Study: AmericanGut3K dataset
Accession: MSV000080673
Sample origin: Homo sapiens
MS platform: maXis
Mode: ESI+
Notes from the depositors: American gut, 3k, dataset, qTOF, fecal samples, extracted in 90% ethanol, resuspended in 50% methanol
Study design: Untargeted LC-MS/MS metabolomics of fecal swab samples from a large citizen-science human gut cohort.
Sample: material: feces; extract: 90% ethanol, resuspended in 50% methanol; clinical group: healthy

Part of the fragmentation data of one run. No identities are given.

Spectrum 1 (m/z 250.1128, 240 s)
250.112:999 182.050:767 134.049:217 183.053:149 200.945:87 156.987:85 194.055:83 137.966:79 175.146:72 219.109:68 238.912:66 165.032:57 131.088:55 150.001:55

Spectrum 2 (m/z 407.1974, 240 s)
407.197:999 224.130:206 222.091:172 184.077:147 369.244:119 283.142:113 194.098:80 100.074:68 323.241:65 121.105:51 387.249:50 206.117:46 107.088:42 266.115:37

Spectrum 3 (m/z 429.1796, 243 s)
429.176:999 414.337:349 144.043:142 412.327:134 427.260:109 116.080:105 426.309:95 213.036:82 300.132:82 427.190:80 165.056:78 222.085:74 86.096:72 406.157:72

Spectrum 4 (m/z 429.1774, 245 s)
429.181:999 414.338:997 427.268:561 118.090:159 412.320:151 427.199:102 112.073:87 394.180:85 216.102:79 309.217:79 82.950:77 415.336:77 128.068:74 272.054:74

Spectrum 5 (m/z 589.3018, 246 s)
466.233:999 464.221:611 589.294:582 421.237:397 299.140:391 133.086:310 346.195:310 587.284:298 465.229:290 348.207:287 343.166:279 177.114:236 586.358:203 586.400:197

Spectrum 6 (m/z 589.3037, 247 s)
589.302:999 464.221:469 466.237:456 465.227:357 299.140:294 467.241:203 346.197:160 333.189:138 406.212:130 89.060:110 392.195:98 587.288:88 124.081:73 468.254:70

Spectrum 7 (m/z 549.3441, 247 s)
549.342:999 299.177:863 300.183:773 547.325:336 301.190:320 425.269:271 424.263:201 426.276:172 423.250:94 241.177:82 547.246:80 299.851:76 240.162:72 285.159:72

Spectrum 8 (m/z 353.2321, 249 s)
353.228:999 293.134:108 351.177:100 283.059:84 336.251:84 332.114:71 351.217:67 218.191:61 334.249:61 125.020:58 280.078:58 295.151:58 301.105:56 317.146:56

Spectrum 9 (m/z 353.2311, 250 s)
353.229:999 177.130:117 351.211:81 294.144:77 315.093:71 323.100:69 210.084:67 310.096:67 159.001:65 274.140:65 274.221:65 291.028:65 110.103:63 147.120:63

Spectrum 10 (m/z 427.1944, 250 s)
427.196:999 367.177:670 425.215:390 165.127:230 368.173:222 307.162:185 303.998:181 305.129:177 323.140:173 207.086:160 351.140:148 406.279:148 424.279:148 206.054:136

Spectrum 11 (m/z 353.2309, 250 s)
353.230:999 283.070:85 175.112:80 351.172:57 325.097:53 288.986:52 81.072:49 229.093:49 317.188:49 249.128:46 284.853:46 209.076:45 337.236:45 134.066:44

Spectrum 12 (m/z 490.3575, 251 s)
490.357:999 430.331:603 412.328:217 161.135:208 273.218:149 472.351:135 383.296:132 473.359:125 413.327:118 133.088:91 255.213:90 121.101:88 488.276:79 431.333:77

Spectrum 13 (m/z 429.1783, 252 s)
429.176:999 414.333:430 427.198:129 427.227:79 273.220:61 230.113:53 349.151:53 175.151:52 410.182:52 136.078:47 375.160:47 182.085:43 310.194:42 86.096:40

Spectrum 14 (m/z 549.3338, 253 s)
299.175:999 547.330:799 301.194:729 300.178:559 424.267:542 427.277:245 227.152:175 225.140:165 213.086:145 397.243:132 162.091:127 426.272:127 531.196:115 272.156:112

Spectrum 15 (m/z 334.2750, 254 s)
334.274:999 323.131:374 242.217:160 91.056:154 329.854:105 168.103:99 149.028:97 301.085:92 149.100:89 222.082:89 101.062:84 227.207:84 313.298:84 322.113:81

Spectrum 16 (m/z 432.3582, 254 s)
414.338:999 415.342:262 381.278:90 430.180:78 295.152:75 112.078:72 399.295:64 235.131:63 161.133:57 211.150:57 156.084:50 293.182:49 237.176:47 363.271:45

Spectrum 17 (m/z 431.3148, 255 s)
414.338:999 415.339:262 429.179:256 295.157:148 235.131:131 412.281:123 431.320:103 413.323:85 388.233:82 423.242:75 213.166:72 406.040:68 176.123:66 145.106:62

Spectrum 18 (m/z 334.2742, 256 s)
334.273:999 91.051:157 242.218:118 314.670:109 277.133:95 312.850:92 133.062:90 192.099:83 168.099:81 288.189:81 324.141:81 239.148:79 150.043:74 277.091:74

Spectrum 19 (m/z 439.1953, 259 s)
439.193:999 379.174:218 437.179:202 437.320:165 362.198:154 401.318:125 365.276:122 340.247:114 241.166:109 214.992:106 333.661:104 383.285:104 166.085:96 411.178:96

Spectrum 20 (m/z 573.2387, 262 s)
573.240:999 324.140:858 454.204:642 310.126:450 143.111:339 452.193:309 453.199:258 325.139:237 270.095:210 294.127:201 267.117:177 438.148:168 322.114:153 323.128:147

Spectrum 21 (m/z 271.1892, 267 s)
271.191:999 250.003:153 229.175:107 155.090:98 225.107:92 254.241:74 265.973:74 99.081:64 248.037:64 151.112:58

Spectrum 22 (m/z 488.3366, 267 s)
488.335:999 428.313:590 429.320:220 271.211:214 410.302:198 83.050:170 139.053:165 272.217:140 412.315:132 382.281:121 470.337:121 486.289:115 323.100:104 420.505:104

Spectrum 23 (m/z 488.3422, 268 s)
488.338:999 428.313:947 271.207:329 429.308:296 410.301:274 381.280:230 162.134:209 272.208:167 95.085:140 89.054:132 444.161:126 480.278:123 161.127:107 273.244:107

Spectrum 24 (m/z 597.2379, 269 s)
597.233:999 595.359:251 595.197:192 328.170:162 268.191:155 581.373:152 472.430:142 517.313:139 229.139:132 595.268:132 291.134:129 107.091:126 98.984:122 155.897:119

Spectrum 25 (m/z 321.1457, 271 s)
321.149:999 199.171:77 260.908:77 297.112:77 290.137:73 183.103:71 105.074:69 142.081:69 310.144:69 83.053:66 276.134:62 302.329:60 175.999:56 231.140:56

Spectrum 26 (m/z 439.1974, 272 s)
439.192:999 379.170:212 437.244:183 159.116:148 135.115:121 437.302:98 338.783:96 380.171:90 354.174:77 189.168:73 192.116:73 419.272:73 125.965:69 351.231:69

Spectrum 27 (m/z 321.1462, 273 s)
321.147:999 274.109:135 251.137:125 317.033:125 271.152:115 91.056:111 263.177:111 298.974:111 211.042:108 273.099:101 319.217:95 157.013:88 242.190:88 245.095:84

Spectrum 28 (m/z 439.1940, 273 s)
439.193:999 319.150:215 379.172:134 119.088:106 95.088:76 99.967:74 293.188:71 159.126:69 259.134:69 315.127:67 149.059:65 150.102:65 160.122:59 133.099:56

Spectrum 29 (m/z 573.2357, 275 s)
573.239:999 266.099:303 306.127:223 308.145:202 454.209:201 456.216:160 436.192:117 309.155:111 455.205:95 332.139:84 293.119:81 457.215:70 304.118:68 292.115:61

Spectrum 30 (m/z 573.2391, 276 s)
573.239:999 454.202:258 306.128:232 308.148:134 455.210:91 266.099:79 480.181:73 307.140:60 456.225:54 452.183:43 418.186:39 332.143:39 436.193:39 264.078:38

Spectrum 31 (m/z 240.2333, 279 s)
240.235:999 107.091:44 133.104:44 98.973:43 115.000:43 152.983:42 93.073:39 223.149:38 101.056:36 216.123:32 155.082:30 209.210:28 183.176:27 89.062:20

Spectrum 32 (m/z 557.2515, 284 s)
422.219:999 250.104:829 448.193:794 276.121:528 117.091:503 541.393:503 380.168:317 292.150:314 449.196:311 291.216:266 175.130:256 555.320:237 555.245:227 318.135:202

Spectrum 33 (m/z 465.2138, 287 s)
465.209:999 405.187:220 145.097:173 463.311:162 198.953:144 305.173:130 399.154:125 445.295:120 226.165:117 432.320:117 315.087:112 413.214:112 385.210:109 159.094:106

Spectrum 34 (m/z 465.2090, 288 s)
465.209:999 463.272:86 285.147:83 385.236:81 359.122:77 175.147:67 325.200:66 462.305:63 110.109:61 405.185:60 148.118:58 385.699:57 145.103:54 413.250:54

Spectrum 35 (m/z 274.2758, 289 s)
274.274:999 171.140:191 102.089:60 167.089:55 241.127:53 119.090:51 256.249:50 163.106:48 99.080:45 235.777:43 84.960:42 153.070:42 147.119:37 129.044:31

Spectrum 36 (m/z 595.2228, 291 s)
595.220:999 552.167:902 553.169:587 180.105:556 444.124:529 305.192:199 460.186:188 309.016:141 552.100:122 593.357:122 343.167:119 592.321:116 271.095:111 133.094:108

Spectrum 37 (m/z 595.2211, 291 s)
595.221:999 552.174:746 444.121:620 553.162:306 180.104:213 554.185:185 252.083:152 423.117:149 304.177:129 311.184:118 388.190:118 178.958:115 310.158:115 318.157:115

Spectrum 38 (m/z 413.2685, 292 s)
413.266:999 411.307:184 411.271:165 95.087:157 411.249:149 161.129:129 247.149:129 411.209:116 373.191:113 135.050:107 102.105:102 163.125:102 173.142:102 368.318:102

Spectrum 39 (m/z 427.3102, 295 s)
171.139:999 172.143:142 409.281:131 410.289:31 427.305:31 133.087:22 127.116:20 177.114:18 145.047:15 189.130:14 351.177:14 407.317:14 409.347:13 131.118:13

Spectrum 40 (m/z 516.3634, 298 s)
171.139:999 514.360:279 497.332:182 172.141:115 89.061:43 498.338:40 133.087:31 177.115:27 303.219:27 516.365:20 499.347:14 375.203:12 143.037:10 173.147:10

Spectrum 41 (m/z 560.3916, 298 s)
171.139:999 558.386:614 541.360:314 172.143:117 542.360:80 133.088:55 89.061:45 560.395:40 177.112:32 543.360:20 173.144:15 221.138:14 303.219:13 143.034:10

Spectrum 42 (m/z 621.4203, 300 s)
621.421:999 540.008:479 558.018:369 245.941:296 331.953:220 247.931:210 477.984:202 475.994:183 393.972:176 287.949:145 329.961:144 204.977:141 413.981:132 243.944:128

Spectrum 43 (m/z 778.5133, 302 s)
171.139:999 778.512:702 172.145:97 761.486:86 133.088:81 89.062:81 355.261:58 391.277:51 775.421:51 389.261:37 252.986:32 395.423:32 230.005:31 775.897:30

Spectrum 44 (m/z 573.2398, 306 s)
573.238:999 308.145:494 438.207:483 440.223:334 306.130:292 436.190:229 250.102:200 466.206:193 294.130:187 292.078:133 278.135:117 309.151:111 422.141:97 555.237:97

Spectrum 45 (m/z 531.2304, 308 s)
531.228:999 394.185:696 378.191:324 489.188:314 362.121:288 251.123:269 376.169:243 277.102:239 294.131:198 513.218:188 380.124:185 471.174:165 379.120:153 396.194:149

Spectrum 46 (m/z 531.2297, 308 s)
531.229:999 394.186:477 379.124:242 251.128:233 489.181:222 362.118:209 277.102:192 378.193:180 380.128:170 376.181:169 318.096:144 395.185:127 490.192:124 513.219:122

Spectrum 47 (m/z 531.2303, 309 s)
531.231:999 394.182:876 378.185:584 489.182:561 380.130:435 513.214:407 277.101:389 395.184:348 251.121:341 294.133:277 236.103:254 485.221:220 514.217:195 280.072:190

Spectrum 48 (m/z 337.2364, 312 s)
337.235:999 335.220:291 335.165:226 335.668:62 109.103:54 335.327:48 315.082:46 229.097:45 299.173:45 141.125:43 97.064:42 173.046:39 294.082:39 321.785:39

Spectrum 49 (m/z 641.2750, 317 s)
641.284:999 639.297:245 581.270:187 579.289:183 199.150:179 461.213:148 157.101:119 313.278:113 521.226:106 331.200:100 171.111:99 143.088:97 582.241:88 188.101:76

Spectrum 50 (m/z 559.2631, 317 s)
559.259:999 440.222:967 250.104:463 441.225:302 292.154:297 251.108:177 422.220:173 466.206:155 276.117:115 557.242:114 404.199:108 380.160:87 276.085:87 306.127:85

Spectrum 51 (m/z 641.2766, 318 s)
641.281:999 639.305:971 581.255:344 199.150:235 579.275:179 461.204:102 259.179:90 639.475:88 131.089:84 582.260:81 345.216:67 402.195:67 401.193:65 408.875:65

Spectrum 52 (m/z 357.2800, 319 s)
357.278:999 161.137:60 147.119:57 215.178:55 247.173:55 261.184:49 189.165:48 175.151:48 221.152:47 181.127:45 149.134:43 216.190:42 207.147:41 85.064:39

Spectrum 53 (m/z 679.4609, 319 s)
679.460:999 357.154:46 335.180:35 117.090:29 89.059:27 91.055:24 103.039:23 676.533:23 367.190:21 189.126:19 202.155:18 254.148:18 651.915:18 123.120:17

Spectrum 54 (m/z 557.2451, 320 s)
557.244:999 438.210:240 290.136:183 250.105:174 439.208:99 292.150:86 464.185:73 420.196:59 291.141:58 316.147:58 555.279:38 440.222:37 251.105:36 316.111:35

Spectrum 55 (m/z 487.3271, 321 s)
487.324:999 419.173:146 215.147:113 353.229:113 111.082:111 383.160:107 401.170:107 470.304:107 325.219:99 437.193:97 175.133:95 245.190:93 440.174:93 485.325:93

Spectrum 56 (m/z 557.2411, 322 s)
557.244:999 438.206:363 250.104:174 290.131:128 439.218:106 464.192:89 288.117:84 292.152:83 276.121:69 316.111:69 300.121:68 316.159:61 291.137:53 402.178:49

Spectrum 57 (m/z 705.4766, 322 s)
357.279:999 358.284:324 355.264:235 373.273:158 337.256:105 339.266:83 375.288:80 374.275:72 243.211:51 376.295:49 147.118:49 161.133:41 229.197:40 215.177:39

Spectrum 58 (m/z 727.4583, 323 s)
415.282:999 413.266:477 416.284:272 414.272:231 433.289:203 725.322:116 721.301:87 722.319:70 358.282:61 703.288:60 357.275:54 707.427:49 414.217:42 472.806:41

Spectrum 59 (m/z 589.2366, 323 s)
589.234:999 185.076:139 171.141:91 186.091:86 480.177:65 323.138:63 165.069:60 292.116:55 122.060:54 213.074:52 324.143:52 252.124:52 183.065:50 294.129:49

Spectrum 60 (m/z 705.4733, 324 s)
357.280:999 373.276:618 355.265:554 358.279:257 356.270:220 337.255:192 374.279:152 375.291:81 338.257:79 147.116:67 339.268:67 135.120:62 161.132:60 267.215:54
